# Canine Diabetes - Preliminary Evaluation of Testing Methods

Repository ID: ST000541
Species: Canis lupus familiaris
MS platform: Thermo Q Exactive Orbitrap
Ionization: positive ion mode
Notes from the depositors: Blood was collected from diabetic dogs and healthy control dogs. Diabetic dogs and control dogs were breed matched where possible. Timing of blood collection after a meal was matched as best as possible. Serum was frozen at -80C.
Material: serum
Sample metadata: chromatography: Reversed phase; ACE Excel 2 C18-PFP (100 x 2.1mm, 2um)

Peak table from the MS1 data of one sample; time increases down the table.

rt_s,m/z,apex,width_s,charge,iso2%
57,168.0321,4.6e5,2,-,-
57,166.0257,3.6e5,2,2,-
57,171.1376,2.1e5,15,-,-
57,126.0218,1.8e5,4,-,-
57,100.0327,3.4e5,11,-,-
57,196.0632,3.1e5,2,-,-
57,127.0500,1.4e6,2,1,-
58,132.0655,6.1e5,3,-,-
58,118.5257,4.7e5,4,-,-
58,197.0893,3.9e5,2,-,-
58,186.9804,2.4e5,15,-,-
58,251.1131,7.8e5,2,1,-
58,150.0313,2.2e5,2,-,-
58,153.0213,1.9e5,3,-,-
58,160.0368,3.0e5,2,-,-
58,201.0613,2.8e5,2,-,-
59,184.0713,2.9e5,2,-,-
59,190.0818,2.4e5,2,-,-
59,157.9736,2.0e5,12,-,-
59,205.0014,4.1e5,5,-,-
59,121.0283,2.3e5,5,-,-
59,131.0813,1.2e6,2,1,-
59,109.5204,9.2e5,4,-,-
59,220.9738,2.2e5,4,-,-
59,185.0416,3.1e5,2,-,-
59,142.0337,1.8e5,2,-,-
60,156.0406,1.7e5,3,-,-
60,205.1178,1.7e5,3,-,-
60,233.1238,5.5e5,2,1,-
60,142.0473,8.1e5,2,-,-
60,212.1024,2.3e5,2,-,-
60,113.0708,2.2e5,3,-,-
61,115.0752,5.4e5,88,-,-
61,116.9660,2.7e5,15,-,-
61,166.0835,1.0e6,3,1,-
61,258.1077,6.5e5,2,1,-
61,150.0139,3.9e5,15,-,-
61,257.1599,2.6e5,2,-,-
61,158.0445,2.7e5,2,-,-
61,148.0183,1.8e5,11,-,-
61,278.1226,1.7e5,2,-,-
61,118.9424,8.1e5,23,-,-
61,136.9530,6.0e5,22,-,-
61,112.0756,5.1e5,3,-,-
61,197.0891,2.6e5,3,-,-
61,158.9610,9.8e5,20,-,-
61,130.0861,4.6e5,3,1,-
61,109.0318,1.9e5,2,-,-
62,184.9850,5.8e5,15,-,-
62,227.1383,1.7e5,2,-,-
62,187.0709,4.8e5,3,1,-
63,189.1229,1.3e6,2,1,-
63,125.0708,1.2e6,3,1,-
63,120.0235,3.5e5,19,-,-
63,161.9690,1.8e5,11,-,-
63,102.0337,7.6e5,18,-,-
63,146.0445,6.9e5,3,1,-
63,242.1127,5.8e5,2,1,-
63,173.1645,4.9e5,2,1,-
63,128.0340,2.6e5,3,-,-
63,122.0189,4.8e5,20,-,-
63,262.1026,3.8e5,3,1,-
63,128.0190,3.8e5,15,-,-
63,92.5222,2.5e5,11,-,-
63,116.5100,1.8e5,2,-,-
63,200.0971,5.4e5,2,2,-
64,138.5994,3.3e5,2,-,-
64,123.0258,2.8e5,2,-,-
64,190.1069,2.7e5,3,-,-
64,129.0258,4.2e5,2,-,-
64,106.0498,3.7e5,2,-,-
64,130.0497,3.6e5,5,-,-
64,226.1183,3.2e5,3,-,-
64,170.0418,2.7e5,3,-,-
64,117.5179,2.5e5,2,-,-
64,180.0686,1.8e5,3,-,-
64,295.0949,6.0e5,2,1,-
65,102.9702,1.2e6,24,-,-
65,126.0661,6.7e5,1,-,-
65,226.1094,3.3e5,1,-,-
65,139.5220,2.1e5,2,-,-
65,126.9980,2.0e5,11,-,-
65,189.0728,5.4e5,2,-,-
65,114.0551,2.9e5,9,-,-
65,228.0970,2.9e5,2,-,-
65,249.1071,6.2e5,2,-,-
65,246.0896,4.3e5,2,-,-
65,247.0781,3.6e5,1,-,-
65,223.9880,2.0e5,15,-,-
65,114.0911,1.8e5,9,-,-
65,81.5205,1.0e6,9,-,-
65,197.0890,1.8e5,1,-,-
66,230.0953,2.9e5,2,-,-
66,131.1175,1.3e6,2,-,-
66,218.0102,3.4e5,3,-,-
66,245.0623,2.1e5,2,-,-
66,160.0423,2.0e5,2,-,-
66,134.9866,1.8e5,11,-,-
66,162.0500,4.5e5,3,-,-
66,73.0777,3.3e5,2,-,-
